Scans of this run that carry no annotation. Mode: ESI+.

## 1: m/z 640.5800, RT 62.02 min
Trace, below 5%:
482.7018	580.8920	604.8720
Minor, 5-25%:
584.6683	605.7593	623.7848
Major, 25-60%:
621.8693
Dominant, above 60% of base peak:
622.8467

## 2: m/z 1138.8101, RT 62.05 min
Major, 25-60%:
556.4569	776.8052	884.9464	1000.0547	1094.8320
Dominant, above 60% of base peak:
537.6364	1007.2137	1080.5580	1121.3794	1122.1660

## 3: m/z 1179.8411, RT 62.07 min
Minor, 5-25%:
620.6224	756.9436	784.6083	804.7821
Major, 25-60%:
605.8796	902.2439	976.6857	1019.0009	1069.2577
Dominant, above 60% of base peak:
1163.3435

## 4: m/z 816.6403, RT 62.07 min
Trace, below 5%:
761.8052
Minor, 5-25%:
185.2049	631.7749	655.9988	799.9987
Dominant, above 60% of base peak:
184.1888	632.8054

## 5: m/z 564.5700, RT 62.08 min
Trace, below 5%:
527.7153	528.8138
Minor, 5-25%:
439.3830	508.5751	509.4774	537.8019	545.7850	547.6637
Major, 25-60%:
546.8004
Dominant, above 60% of base peak:
536.8112

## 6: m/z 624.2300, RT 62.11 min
Minor, 5-25%:
167.0552	281.0510	369.1221	605.6422
Major, 25-60%:
149.0448	295.1029	299.0616
Dominant, above 60% of base peak:
221.0840	225.0427	239.0946

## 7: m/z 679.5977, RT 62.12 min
Trace, below 5%:
565.3434
Minor, 5-25%:
184.0728	440.2068	441.2123	510.2857	511.2892	619.6483	623.4091
Major, 25-60%:
566.3464
Dominant, above 60% of base peak:
567.3499

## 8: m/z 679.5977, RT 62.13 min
Trace, below 5%:
566.6128	621.8370	624.2606
Minor, 5-25%:
567.5108	619.8455	622.6166	660.9598	661.8344	662.7418
Dominant, above 60% of base peak:
623.5975

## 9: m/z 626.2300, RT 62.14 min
Minor, 5-25%:
241.0913
Major, 25-60%:
222.0845	223.0804	227.0388	295.1027	299.0615
Dominant, above 60% of base peak:
149.0449	221.0841	225.0428	239.0946

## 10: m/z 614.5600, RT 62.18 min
Minor, 5-25%:
292.3001	381.4273	384.3834	385.3869	399.4025	409.4592	427.4332	455.4650	595.6215
Dominant, above 60% of base peak:
264.2685

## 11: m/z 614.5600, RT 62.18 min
Minor, 5-25%:
409.6649	426.7086	454.7148	456.7011	483.7306	579.8552	597.7700
Major, 25-60%:
455.6686	596.8522
Dominant, above 60% of base peak:
595.9039

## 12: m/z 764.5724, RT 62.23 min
Minor, 5-25%:
185.1646	706.8612
Major, 25-60%:
575.7938	708.8920	729.8361	746.0092
Dominant, above 60% of base peak:
184.1917	491.5807	579.7634	746.9089

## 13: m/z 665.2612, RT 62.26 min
Minor, 5-25%:
282.3408	552.5202	553.4685	607.6615	618.9001
Major, 25-60%:
646.8499	647.8193
Dominant, above 60% of base peak:
608.5988	609.5751	617.8403

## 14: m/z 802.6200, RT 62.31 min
Trace, below 5%:
185.1391	678.8849	785.0107
Minor, 5-25%:
184.1532	659.8481	660.9163
Dominant, above 60% of base peak:
661.8402

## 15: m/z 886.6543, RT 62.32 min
Minor, 5-25%:
246.2363	635.7290	773.9257	775.0005	829.1062	869.9498
Major, 25-60%:
701.8446	867.9998	869.0911
Dominant, above 60% of base peak:
210.2356

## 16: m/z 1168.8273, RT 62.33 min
Minor, 5-25%:
1088.6116
Major, 25-60%:
868.7338	909.2434	967.5334	1007.1208	1057.3346	1109.3092	1136.3496	1152.2217
Dominant, above 60% of base peak:
1151.4060

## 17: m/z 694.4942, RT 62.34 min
Trace, below 5%:
658.9626
Minor, 5-25%:
339.3980	538.7485	634.9081	636.8210	637.6911	638.7059	675.8976	677.7864
Dominant, above 60% of base peak:
676.8798

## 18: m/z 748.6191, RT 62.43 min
Trace, below 5%:
185.1176	563.8311	606.7928	685.9497	690.9303	730.0073	731.9326
Minor, 5-25%:
730.9510
Major, 25-60%:
607.7667
Dominant, above 60% of base peak:
184.1386

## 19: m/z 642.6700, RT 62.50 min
Major, 25-60%:
296.3310	483.4962	526.5458
Dominant, above 60% of base peak:
297.3345	470.4834	484.4989	498.5141	512.5300	540.5618	624.6555

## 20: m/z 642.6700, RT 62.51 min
Minor, 5-25%:
469.6566	470.6503	483.6772	484.6790	497.6993	511.7137	525.7246	539.7504
Dominant, above 60% of base peak:
623.8834	624.8503

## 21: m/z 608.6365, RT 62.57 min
Minor, 5-25%:
551.6119	589.8722	591.7874
Major, 25-60%:
552.5576
Dominant, above 60% of base peak:
590.8770

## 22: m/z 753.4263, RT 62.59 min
Major, 25-60%:
390.4084	391.3993	696.7744	697.7484	710.7837	734.9354	735.9028
Dominant, above 60% of base peak:
628.8569	629.8693	709.7307

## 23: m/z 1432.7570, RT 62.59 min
Major, 25-60%:
749.9708	789.7540	820.8369	893.4078	1318.2457	1353.9745	1378.7373
Dominant, above 60% of base peak:
1227.2375	1320.5748	1407.1292

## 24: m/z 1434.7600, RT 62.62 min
Major, 25-60%:
305.3478	953.4016
Dominant, above 60% of base peak:
605.3347	666.8811	702.8401	795.1782	1069.2069	1230.5121	1245.2100	1357.1670

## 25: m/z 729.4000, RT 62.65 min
Minor, 5-25%:
340.4067	342.0752	343.1387	613.0121	673.8123
Major, 25-60%:
391.3983	710.8962	712.5983
Dominant, above 60% of base peak:
390.3892	711.8146

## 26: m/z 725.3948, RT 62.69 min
Trace, below 5%:
352.0600	706.4006
Minor, 5-25%:
340.1125	707.3412
Dominant, above 60% of base peak:
351.4230	708.4478

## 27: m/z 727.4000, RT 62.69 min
Trace, below 5%:
354.3420	477.5293	596.8369	671.7271
Minor, 5-25%:
340.1588	341.1978	342.1210	709.1132
Major, 25-60%:
709.9265
Dominant, above 60% of base peak:
710.6604

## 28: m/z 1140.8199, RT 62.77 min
Major, 25-60%:
582.7021	979.1246	1018.2452	1123.1752	1124.9612
Dominant, above 60% of base peak:
554.4856	1081.4567	1085.1102	1106.0730	1124.0477

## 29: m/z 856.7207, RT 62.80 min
Trace, below 5%:
310.3109	337.3093
Minor, 5-25%:
146.9813	185.0774	309.2790	672.6234	676.6605
Major, 25-60%:
184.0731	797.6220
Dominant, above 60% of base peak:
673.6288

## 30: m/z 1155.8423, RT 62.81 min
Major, 25-60%:
568.4719	914.9764	928.1373	930.1494	1017.2631	1042.1356	1138.2070
Dominant, above 60% of base peak:
569.7728	1044.2339	1096.2938

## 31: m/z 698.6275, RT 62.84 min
Trace, below 5%:
439.5203	663.8185
Minor, 5-25%:
566.7560	653.6218	679.9046	681.7510
Major, 25-60%:
641.6772	642.7298	680.8818
Dominant, above 60% of base peak:
567.7798

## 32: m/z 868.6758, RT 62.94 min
Trace, below 5%:
604.6672	809.9515	849.9794
Minor, 5-25%:
661.9448	756.9563	781.8773	808.8705	851.0067
Major, 25-60%:
683.8236
Dominant, above 60% of base peak:
184.0951

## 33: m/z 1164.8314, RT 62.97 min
Minor, 5-25%:
526.1801	554.6736	642.1022	661.0355	770.8704	943.2953	1147.2888	1156.6212
Major, 25-60%:
1003.1691
Dominant, above 60% of base peak:
678.9489

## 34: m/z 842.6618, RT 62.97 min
Trace, below 5%:
657.8215
Minor, 5-25%:
185.0385	826.0614
Major, 25-60%:
658.8440
Dominant, above 60% of base peak:
184.1176

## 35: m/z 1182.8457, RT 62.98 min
Minor, 5-25%:
297.3636	623.4552
Major, 25-60%:
594.5264	607.3474	697.0859	832.8380	840.9229	927.0493	1143.3809
Dominant, above 60% of base peak:
1165.0906

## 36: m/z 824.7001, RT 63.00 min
Trace, below 5%:
125.0000	146.9818	640.5986
Minor, 5-25%:
765.5962
Major, 25-60%:
641.6031
Dominant, above 60% of base peak:
184.0733

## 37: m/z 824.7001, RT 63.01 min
Trace, below 5%:
551.6987	641.8005	766.7777	781.8596
Minor, 5-25%:
184.1037	683.8091	764.8225	806.9442
Dominant, above 60% of base peak:
765.8038

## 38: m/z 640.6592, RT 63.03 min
Minor, 5-25%:
440.6841	464.7346	510.7669	524.7592	538.7873	552.8078	566.8652	580.8480	594.8716
Dominant, above 60% of base peak:
622.8967

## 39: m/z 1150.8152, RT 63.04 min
Trace, below 5%:
647.0535
Minor, 5-25%:
501.5489	547.9050	549.6886	812.7012	868.9600	1039.2627	1091.3030	1133.4159
Dominant, above 60% of base peak:
548.5464

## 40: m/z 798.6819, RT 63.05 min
Trace, below 5%:
340.1831	686.6721	738.7843
Minor, 5-25%:
309.3487	459.4050	618.8704
Major, 25-60%:
184.1064	739.8508	780.9558
Dominant, above 60% of base peak:
657.7682

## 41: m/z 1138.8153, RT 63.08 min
Major, 25-60%:
616.6587	630.8790	791.3961	826.8591	1093.3757
Dominant, above 60% of base peak:
535.4197	652.8179	814.9678	983.2957	1121.5062

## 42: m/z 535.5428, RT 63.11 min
Trace, below 5%:
451.7030	485.7866
Minor, 5-25%:
477.6642	479.6737	493.7229	499.7589	503.8289	516.7697	518.7632
Dominant, above 60% of base peak:
517.7307

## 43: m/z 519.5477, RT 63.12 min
Trace, below 5%:
151.1593	165.2144
Minor, 5-25%:
123.1513	435.7001	461.6646	477.6607	483.6662	500.8569	502.7185
Dominant, above 60% of base peak:
501.7226

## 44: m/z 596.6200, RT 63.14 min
Minor, 5-25%:
238.2527	256.2633	266.2843	300.3257	312.3261	328.3573	340.3571	356.3888
Major, 25-60%:
284.2947
Dominant, above 60% of base peak:
578.5838

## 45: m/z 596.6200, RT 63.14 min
Trace, below 5%:
578.0895	579.8066
Dominant, above 60% of base peak:
578.7938

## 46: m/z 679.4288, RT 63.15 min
Trace, below 5%:
511.3785	621.8699	624.6168
Minor, 5-25%:
660.8777	661.8487
Major, 25-60%:
567.4680
Dominant, above 60% of base peak:
623.5062

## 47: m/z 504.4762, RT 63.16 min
Trace, below 5%:
123.0970	205.2013	402.7393	419.7918	472.7427
Minor, 5-25%:
135.0964	191.2411	223.1967
Major, 25-60%:
485.7464
Dominant, above 60% of base peak:
486.8546

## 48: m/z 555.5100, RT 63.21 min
Minor, 5-25%:
173.1906	202.1230	219.2430	499.5963	500.6075	520.8214	536.8323	538.7259
Major, 25-60%:
537.7537
Dominant, above 60% of base peak:
201.2358

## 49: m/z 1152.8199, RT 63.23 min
Minor, 5-25%:
502.6913	503.6586	530.7482	577.5792	969.2531	1041.1952	1135.4490
Major, 25-60%:
550.6398
Dominant, above 60% of base peak:
548.5110	549.5376

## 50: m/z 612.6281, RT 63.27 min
Trace, below 5%:
355.2119	454.6678	595.7405
Minor, 5-25%:
357.2165	555.6144	556.5651	576.7764	578.8472	593.8547
Dominant, above 60% of base peak:
594.8049

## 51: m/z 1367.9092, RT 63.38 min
Major, 25-60%:
462.8004	494.3008	793.6681	821.6887	829.9979	1031.2683	1206.3519	1272.0219	1280.4846
Dominant, above 60% of base peak:
1350.5245

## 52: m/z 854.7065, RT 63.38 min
Trace, below 5%:
124.9999	670.6069
Minor, 5-25%:
185.0764	671.6142	795.6072
Dominant, above 60% of base peak:
184.0732

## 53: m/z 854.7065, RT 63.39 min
Minor, 5-25%:
184.1456	613.7277	713.1591	742.9619	767.7524	794.8979	837.8469
Major, 25-60%:
713.9015	837.0245
Dominant, above 60% of base peak:
795.8228

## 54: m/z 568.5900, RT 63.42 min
Trace, below 5%:
239.2369	301.3295	312.3260	550.5938
Minor, 5-25%:
269.2747	296.3304	300.3261	534.5609
Dominant, above 60% of base peak:
267.2683	268.2717

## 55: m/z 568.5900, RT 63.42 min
Trace, below 5%:
533.6372	551.7997
Minor, 5-25%:
534.7855	549.7910
Major, 25-60%:
550.8237
Dominant, above 60% of base peak:
532.7842

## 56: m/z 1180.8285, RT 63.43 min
Minor, 5-25%:
435.3860	576.5276	792.0792	989.1266	992.4584	1122.2052	1150.3552
Major, 25-60%:
1069.2430
Dominant, above 60% of base peak:
1162.8496	1163.5681

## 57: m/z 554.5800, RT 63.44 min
Trace, below 5%:
479.6929
Minor, 5-25%:
145.1021	219.2058	518.6823	519.7320	535.8745
Major, 25-60%:
173.1529	536.7952
Dominant, above 60% of base peak:
201.2263	537.7411

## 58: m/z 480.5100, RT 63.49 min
Minor, 5-25%:
356.6537	436.8100	444.7236	448.7531
Major, 25-60%:
461.6638
Dominant, above 60% of base peak:
462.6596

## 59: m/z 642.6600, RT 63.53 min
Trace, below 5%:
297.3345	300.3214	596.6241
Minor, 5-25%:
353.3967	413.4179	414.4211	483.4961	484.4993	624.6563
Dominant, above 60% of base peak:
642.6675

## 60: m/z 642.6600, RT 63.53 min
Minor, 5-25%:
482.6555	484.6625	497.7021	582.7957	595.8839	596.8427	608.9361
Major, 25-60%:
483.6711
Dominant, above 60% of base peak:
623.8677	624.8412

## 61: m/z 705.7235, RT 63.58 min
Minor, 5-25%:
564.8976	618.8970	645.8629	647.8450	673.9800	688.9533
Major, 25-60%:
184.2068	649.6849	686.9107
Dominant, above 60% of base peak:
687.9334

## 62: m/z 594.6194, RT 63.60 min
Minor, 5-25%:
268.4225	300.5084	324.4997	328.5544
Major, 25-60%:
267.4360	296.4790	576.8832	577.8771
Dominant, above 60% of base peak:
295.4718	323.5380

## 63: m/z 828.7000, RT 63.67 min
Trace, below 5%:
770.9401
Minor, 5-25%:
185.1044	643.7623	686.8588	768.9067	769.8192	810.0139
Major, 25-60%:
687.8372	810.9727
Dominant, above 60% of base peak:
184.0988

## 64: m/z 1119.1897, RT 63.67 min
Trace, below 5%:
527.7789	546.9153	567.7599	979.6422
Minor, 5-25%:
264.2682	265.2721	509.5351	606.6621
Dominant, above 60% of base peak:
496.5448	624.6655

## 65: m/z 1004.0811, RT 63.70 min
Trace, below 5%:
497.7733
Minor, 5-25%:
375.4388	583.7245	722.9794	946.1477	982.9904	987.1075
Major, 25-60%:
986.2457
Dominant, above 60% of base peak:
496.7675	508.8638

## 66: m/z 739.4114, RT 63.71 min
Trace, below 5%:
641.8468	723.2527
Minor, 5-25%:
608.9410	640.9141	681.9513	682.8339	683.7341	721.1213
Major, 25-60%:
340.1704
Dominant, above 60% of base peak:
722.3611

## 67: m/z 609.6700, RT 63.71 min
Trace, below 5%:
564.8583	577.5671
Minor, 5-25%:
356.3586	371.2685	553.7106	563.8932
Major, 25-60%:
590.8927	592.8760
Dominant, above 60% of base peak:
355.2073	591.8409

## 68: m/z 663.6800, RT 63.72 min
Trace, below 5%:
410.4833	607.5276	616.5931	663.6756
Minor, 5-25%:
352.3935	439.2031	607.3903	646.7204
Major, 25-60%:
551.3281
Dominant, above 60% of base peak:
495.2648

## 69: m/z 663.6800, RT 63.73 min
Trace, below 5%:
608.6664
Minor, 5-25%:
551.5284	645.8136	646.9475
Dominant, above 60% of base peak:
607.5897

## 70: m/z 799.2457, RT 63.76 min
Minor, 5-25%:
184.9648	529.7791	560.6484	744.4265	756.8790	783.0249
Major, 25-60%:
659.0809	782.0109
Dominant, above 60% of base peak:
184.1244	659.8745

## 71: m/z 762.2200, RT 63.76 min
Minor, 5-25%:
149.0449	167.0554	185.0769	283.0486	299.0614	300.0618	301.0588	359.0294	361.0258
Dominant, above 60% of base peak:
184.0732

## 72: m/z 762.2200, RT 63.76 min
Major, 25-60%:
184.1821	281.2655	282.2002	431.2870	433.2866	506.3186	620.8508
Dominant, above 60% of base peak:
283.1858	505.3321	507.2851

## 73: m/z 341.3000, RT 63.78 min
Minor, 5-25%:
79.0980	93.1222	113.0854	165.1964	250.1873	268.1891	325.2128	326.2499
Major, 25-60%:
125.1646
Dominant, above 60% of base peak:
123.0624

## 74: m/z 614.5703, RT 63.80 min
Minor, 5-25%:
313.3458	341.3914	496.7098	551.8231	558.6682	579.7079	595.7926	596.8127	597.6608
Dominant, above 60% of base peak:
497.7096

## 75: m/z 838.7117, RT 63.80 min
Minor, 5-25%:
496.5449	497.5453	631.5635	654.6156	773.5402
Major, 25-60%:
146.9815	207.9981	779.6118
Dominant, above 60% of base peak:
184.0733	655.6210

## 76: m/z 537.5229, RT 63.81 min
Trace, below 5%:
183.1724	495.7800
Minor, 5-25%:
169.2171	297.3507	501.7846	504.3527	508.8579	509.8582
Major, 25-60%:
518.7340
Dominant, above 60% of base peak:
519.9267

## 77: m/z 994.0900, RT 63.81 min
Trace, below 5%:
241.2718	296.3311	297.3344	479.5382
Minor, 5-25%:
240.2684	268.2997	269.3029
Major, 25-60%:
496.5452	498.5511
Dominant, above 60% of base peak:
497.5484

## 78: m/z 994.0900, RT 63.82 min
Trace, below 5%:
499.2808
Major, 25-60%:
496.7647	498.6712
Dominant, above 60% of base peak:
497.7231

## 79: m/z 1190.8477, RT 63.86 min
Major, 25-60%:
625.9030	949.3966	1028.9624	1077.8322	1080.8286	1117.0472	1155.0177	1159.4761
Dominant, above 60% of base peak:
604.6696	1173.4612

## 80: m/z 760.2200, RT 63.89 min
Major, 25-60%:
221.0841	281.0510	300.0619	301.0589	361.0259	417.0344
Dominant, above 60% of base peak:
149.0448	184.0732	299.0616	359.0284

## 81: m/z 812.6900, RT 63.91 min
Minor, 5-25%:
390.4178	391.4380	392.4847	605.7196	627.7697	632.8662	671.9333	725.8339
Major, 25-60%:
756.7834
Dominant, above 60% of base peak:
794.8931

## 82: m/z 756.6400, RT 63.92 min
Minor, 5-25%:
697.8044
Major, 25-60%:
393.4380	615.7559	624.9093	738.0032
Dominant, above 60% of base peak:
364.3727	390.4080	392.4080	625.8918	738.8732

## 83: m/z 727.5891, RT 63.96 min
Minor, 5-25%:
364.3825	595.8358	615.7733	669.8098	710.8397
Major, 25-60%:
670.7787	671.7596	708.8660
Dominant, above 60% of base peak:
596.8705	709.9003

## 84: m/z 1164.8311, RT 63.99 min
Major, 25-60%:
579.9540	654.6876	676.8811	1003.3823
Dominant, above 60% of base peak:
562.6121	647.0226	799.1453	924.8031	1053.1720	1147.3914

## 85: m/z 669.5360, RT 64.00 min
Trace, below 5%:
651.6455
Minor, 5-25%:
501.3493	669.5383
Major, 25-60%:
613.4741
Dominant, above 60% of base peak:
557.4115

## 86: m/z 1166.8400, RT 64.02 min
Major, 25-60%:
616.9774	618.8314	716.9366	754.2566	813.1522	828.7626	1064.7147	1110.7455	1123.5109
Dominant, above 60% of base peak:
1149.2809

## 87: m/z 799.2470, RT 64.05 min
Minor, 5-25%:
742.0170
Major, 25-60%:
616.0112	616.8948	618.8338	658.9515	740.7953	781.0632
Dominant, above 60% of base peak:
184.1336	739.7737	782.1096

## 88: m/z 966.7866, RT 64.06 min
Minor, 5-25%:
406.4799	469.7175	470.6837	497.8279	854.0476	855.0583	948.1331
Major, 25-60%:
596.8761	949.1871
Dominant, above 60% of base peak:
282.3436

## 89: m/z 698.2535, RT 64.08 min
Minor, 5-25%:
167.0554	355.0700	369.1218
Major, 25-60%:
149.0449	281.0511	295.1030	299.0617
Dominant, above 60% of base peak:
221.0842	225.0428	239.0947

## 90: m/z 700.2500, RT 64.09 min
Major, 25-60%:
167.0553	222.0845	223.0809	227.0385	295.1029	299.0616
Dominant, above 60% of base peak:
149.0449	221.0842	225.0428	239.0945

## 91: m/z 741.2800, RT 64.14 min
Minor, 5-25%:
309.6907	371.6503	609.9622	624.9465	629.7746	684.8420
Major, 25-60%:
681.9777	683.9098
Dominant, above 60% of base peak:
722.8682	723.8944

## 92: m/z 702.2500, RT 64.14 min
Minor, 5-25%:
221.1406	339.3607	372.2271	373.1941
Major, 25-60%:
223.1836	297.1758	371.2373	683.9138
Dominant, above 60% of base peak:
364.3660	685.1538

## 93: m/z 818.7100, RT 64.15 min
Minor, 5-25%:
124.9997	186.0775
Major, 25-60%:
185.0769
Dominant, above 60% of base peak:
184.0732

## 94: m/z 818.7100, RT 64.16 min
Trace, below 5%:
632.8641	758.9646	802.0665
Minor, 5-25%:
186.1832	563.2383	800.3353
Major, 25-60%:
185.1669	633.8297	801.0459
Dominant, above 60% of base peak:
184.1504

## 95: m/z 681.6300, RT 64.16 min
Minor, 5-25%:
264.2683	265.2708	282.2789	283.2820	300.2891	301.2926	318.2998	319.3029	645.6367
Dominant, above 60% of base peak:
663.6462

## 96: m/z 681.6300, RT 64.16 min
Trace, below 5%:
625.7778	664.9148
Minor, 5-25%:
645.8340	662.8826
Dominant, above 60% of base peak:
663.8621

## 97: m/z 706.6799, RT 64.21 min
Trace, below 5%:
123.1181	136.8185	210.8962	297.8776	345.1665	408.4940	618.3226	649.8373
Minor, 5-25%:
185.0762
Dominant, above 60% of base peak:
184.0730

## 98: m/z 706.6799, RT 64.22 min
Minor, 5-25%:
497.4628	581.7457	660.0353	690.7949
Major, 25-60%:
184.1276	631.8429	651.6582	688.9854
Dominant, above 60% of base peak:
649.7802	689.9276

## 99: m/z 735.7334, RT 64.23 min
Minor, 5-25%:
594.8340	652.6654	700.8687	718.8538
Major, 25-60%:
184.0985	630.8649	677.8429	716.8976	717.8600
Dominant, above 60% of base peak:
648.7814

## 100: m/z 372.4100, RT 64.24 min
Trace, below 5%:
282.3162	286.3382	300.3261	353.3962
Minor, 5-25%:
283.3191	285.3309	301.3297	302.3327
Major, 25-60%:
284.3226
Dominant, above 60% of base peak:
372.4111

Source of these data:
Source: Homo sapiens
Instrument: LTQ Orbitrap Velos
Treatment: icMERS-CoV infection
Material: primary human airway epithelial cells
Method: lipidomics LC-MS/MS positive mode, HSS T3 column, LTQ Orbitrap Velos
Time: 36 h
Project: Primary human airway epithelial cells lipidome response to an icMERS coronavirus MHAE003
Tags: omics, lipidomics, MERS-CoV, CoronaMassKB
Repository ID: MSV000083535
